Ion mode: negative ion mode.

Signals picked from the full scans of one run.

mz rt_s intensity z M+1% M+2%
115.922 1081 1.7e1 - - -
655.648 1081 1.3e1 - - -
843.482 1081 1.1e1 - - -
420.786 1082 4.2e1 - - -
190.871 1082 2.3e1 - - -
375.788 1082 2.0e1 - - -
494.728 1082 1.6e1 - - -
637.655 1082 9.1e0 - - -
129.885 1083 2.0e1 - - -
638.642 1083 2.7e1 - - -
132.869 1083 1.0e1 - - -
364.795 1084 4.0e1 - - -
687.619 1084 3.5e1 - - -
103.920 1084 3.1e1 - - -
656.665 1084 2.3e1 - - -
482.731 1084 2.0e1 - - -
753.544 1084 1.4e1 - - -
567.705 1084 1.4e1 - - -
738.580 1084 9.1e0 - - -
352.848 1084 5.1e1 - - -
350.845 1084 1.5e1 - - -
379.777 1085 2.9e1 - - -
436.739 1085 1.4e1 - - -
100.950 1085 1.4e1 - - -
480.714 1085 2.7e1 - - -
182.894 1085 1.4e1 - - -
767.552 1085 1.0e1 - - -
760.555 1085 9.3e0 - - -
176.860 1085 7.3e0 - - -
180.897 1086 2.7e1 - - -
130.887 1086 2.1e1 - - -
582.690 1086 1.8e1 - - -
260.865 1086 1.3e1 - - -
352.769 1086 8.4e0 - - -
525.699 1086 4.0e1 - - -
347.791 1086 1.7e1 - - -
554.717 1086 1.5e1 - - -
703.639 1086 1.5e1 - - -
326.807 1086 1.3e1 - - -
115.915 1086 9.0e0 - - -
548.651 1086 5.1e0 - - -
521.693 1087 1.3e1 - - -
290.795 1087 1.7e1 - - -
144.939 1087 7.8e0 - - -
420.791 1088 2.4e1 - - -
308.869 1088 1.0e1 - - -
706.615 1088 8.1e0 - - -
615.702 1088 3.0e1 - - -
375.791 1088 1.1e1 - - -
515.665 1088 1.0e1 - - -
560.673 1089 1.5e1 - - -
332.798 1089 1.2e1 - - -
294.844 1089 1.2e1 - - -
151.918 1089 4.1e0 - - -
424.780 1089 3.0e1 - - -
493.712 1089 8.1e0 - - -
352.854 1090 4.6e1 - - -
541.710 1090 2.8e1 - - -
152.895 1090 2.6e1 - - -
379.788 1090 2.0e1 - - -
206.970 1090 1.2e1 - - -
732.632 1090 9.9e0 - - -
318.799 1090 6.1e0 - - -
467.773 1091 1.7e1 - - -
451.792 1091 1.4e1 - - -
159.888 1091 5.1e0 - - -
542.715 1092 1.2e1 - - -
116.928 1092 2.1e1 - - -
504.695 1092 9.1e0 - - -
411.750 1092 5.1e0 - - -
352.852 1093 3.1e1 - - -
794.561 1093 4.1e0 - - -
165.897 1093 3.5e0 - - -
525.689 1093 2.5e1 - - -
671.654 1093 1.7e1 - - -
607.666 1093 1.0e1 - - -
178.985 1093 5.1e0 - - -
180.896 1094 1.5e1 - - -
669.654 1094 9.1e0 - - -
253.837 1094 8.1e0 - - -
395.790 1095 9.1e0 - - -
134.863 1095 1.0e1 - - -
363.782 1095 7.5e0 - - -
658.662 1095 7.1e0 - - -
340.834 1095 6.1e0 - - -
295.828 1095 6.1e0 - - -
743.560 1096 5.1e0 - - -
183.011 1096 1.9e1 - - -
506.714 1096 3.0e0 - - -
171.873 1097 6.1e0 - - -
136.865 1097 4.8e0 - - -
453.780 1097 2.5e1 - - -
190.870 1098 7.1e0 - - -
319.795 1098 7.1e0 - - -
132.874 1098 5.1e0 - - -
219.875 1098 1.3e1 - - -
254.838 1098 7.1e0 - - -
457.771 1098 7.1e0 - - -
145.927 1099 2.5e1 - - -
116.926 1099 1.4e1 - - -
117.929 1099 8.1e0 - - -
134.865 1099 7.7e0 - - -
570.696 1100 1.8e1 - - -
671.624 1100 1.1e1 - - -
150.912 1100 1.0e1 - - -
105.931 1100 7.1e0 - - -
656.682 1100 4.1e0 - - -
147.895 1101 6.4e0 - - -
182.892 1101 4.1e0 - - -
338.770 1101 3.0e0 - - -
118.938 1101 2.0e0 - - -
112.982 1102 4.1e0 - - -
156.893 1102 8.1e0 - - -
533.709 1102 6.1e0 - - -
378.774 1102 4.9e0 - - -
178.840 1102 4.1e0 - - -
218.868 1103 2.6e1 - - -
118.992 1103 8.1e0 - - -
512.730 1103 8.1e0 - - -
216.873 1103 5.1e0 - - -
202.919 1103 3.0e0 - - -
162.890 1103 1.1e1 - - -
652.670 1103 4.1e0 - - -
263.864 1104 2.9e1 - - -
469.764 1104 1.8e1 - - -
100.931 1104 1.1e1 - - -
527.672 1104 6.1e0 - - -
660.624 1104 5.1e0 - - -
385.732 1104 3.0e0 - - -
672.677 1104 3.0e0 - - -
101.943 1105 6.1e0 - - -
188.925 1105 6.1e0 - - -
162.985 1105 1.5e1 - - -
159.892 1105 1.0e1 - - -
136.908 1105 1.0e1 - - -
644.653 1105 5.1e0 - - -
158.906 1105 3.0e0 - - -
103.919 1106 1.6e1 - - -
259.882 1106 5.1e0 - - -
207.835 1106 4.1e0 - - -
532.694 1106 4.1e0 - - -
132.902 1106 3.0e0 - - -
145.933 1106 1.8e1 - - -
638.645 1106 5.1e0 - - -
468.744 1106 4.1e0 - - -
127.879 1106 2.0e0 - - -
262.855 1107 2.7e1 - - -
245.805 1107 4.1e0 - - -
491.719 1107 3.0e0 - - -
502.703 1107 2.0e0 - - -
146.886 1107 1.1e1 - - -
615.695 1107 6.1e0 - - -
414.728 1107 4.7e0 - - -
217.856 1108 2.7e1 - - -
880.475 1108 3.0e0 - - -
186.872 1108 6.1e0 - - -
337.822 1108 5.1e0 - - -
306.846 1108 4.1e0 - - -
140.900 1108 3.4e0 - - -
218.865 1109 2.7e1 - - -
128.925 1109 4.1e0 - - -
408.778 1109 8.1e0 - - -
395.779 1109 4.1e0 - - -
323.898 1110 4.1e0 - - -
115.915 1110 4.1e0 - - -
116.929 1110 1.8e1 - - -
162.985 1110 1.3e1 - - -
160.888 1110 1.1e1 - - -
136.867 1110 4.1e0 - - -
147.940 1110 2.0e0 - - -
162.930 1111 7.1e0 - - -
105.933 1111 5.1e0 - - -
183.014 1112 1.5e1 - - -
469.779 1112 1.0e1 - - -
344.852 1112 7.8e0 - - -
156.893 1112 9.1e0 - - -
118.990 1113 1.2e1 - - -
230.851 1113 4.1e0 - - -
616.659 1113 3.0e0 - - -
132.912 1113 2.0e0 - - -
615.675 1113 8.1e0 - - -
408.803 1113 3.0e0 - - -
214.812 1113 2.0e0 - - -
217.859 1114 2.7e1 - - -
182.963 1114 2.0e0 - - -
539.671 1114 2.0e0 - - -
697.542 1114 2.0e0 - - -
142.945 1114 4.1e0 - - -
456.725 1114 4.1e0 - - -
632.654 1114 3.0e0 - - -
117.937 1115 6.1e0 - - -
543.737 1115 4.1e0 - - -
450.759 1115 3.0e0 - - -
364.789 1115 6.1e0 - - -
194.901 1115 4.1e0 - - -
247.795 1115 3.0e0 - - -
196.899 1116 4.0e0 - - -
673.647 1116 2.0e0 - - -
206.974 1116 2.0e1 - - -
428.800 1116 2.0e0 - - -
